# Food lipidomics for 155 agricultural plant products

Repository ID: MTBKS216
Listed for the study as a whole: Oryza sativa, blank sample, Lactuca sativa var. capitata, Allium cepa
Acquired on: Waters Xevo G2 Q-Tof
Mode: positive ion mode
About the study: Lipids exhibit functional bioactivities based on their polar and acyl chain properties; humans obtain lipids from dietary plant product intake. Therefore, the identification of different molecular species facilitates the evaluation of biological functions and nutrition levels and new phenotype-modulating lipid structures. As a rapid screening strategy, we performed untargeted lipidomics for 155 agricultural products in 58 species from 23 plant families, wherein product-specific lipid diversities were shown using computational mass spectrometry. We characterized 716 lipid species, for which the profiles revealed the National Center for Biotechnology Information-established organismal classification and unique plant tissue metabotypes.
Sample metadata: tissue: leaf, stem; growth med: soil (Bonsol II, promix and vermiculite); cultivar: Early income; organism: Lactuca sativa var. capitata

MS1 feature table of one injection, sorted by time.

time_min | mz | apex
11.59 | 128.104 | 3.7e2
11.59 | 409.376 | 6.1e2
11.59 | 758.578 | 4.0e2
11.59 | 169.130 | 3.9e2
11.59 | 279.163 | 3.1e2
11.60 | 695.447 | 5.3e2
11.61 | 712.485 | 7.0e2
11.61 | 125.106 | 6.6e2
11.61 | 715.513 | 4.8e2
11.61 | 139.122 | 4.3e2
11.61 | 780.534 | 3.0e2
11.61 | 183.151 | 3.7e2
11.62 | 171.128 | 3.4e2
11.63 | 170.130 | 1.2e3
11.63 | 871.575 | 7.6e2
11.63 | 188.954 | 5.6e2
11.63 | 713.491 | 4.6e2
11.63 | 167.033 | 3.5e2
11.63 | 760.592 | 3.3e2
11.63 | 697.470 | 3.4e2
11.64 | 893.541 | 7.8e2
11.64 | 536.440 | 3.3e2
11.64 | 392.283 | 3.2e2
11.65 | 536.413 | 4.7e2
11.65 | 872.582 | 7.0e2
11.65 | 943.931 | 3.3e2
11.65 | 190.955 | 8.9e2
11.65 | 188.957 | 8.5e2
11.65 | 575.496 | 3.2e2
11.66 | 537.448 | 4.1e2
11.66 | 118.084 | 3.8e2
11.66 | 894.550 | 3.3e2
11.66 | 147.929 | 1.0e3
11.66 | 715.518 | 4.1e2
11.66 | 279.146 | 3.9e2
11.67 | 169.133 | 7.4e2
11.67 | 688.483 | 4.4e2
11.67 | 139.118 | 4.0e2
11.67 | 712.487 | 5.6e2
11.67 | 129.103 | 3.3e2
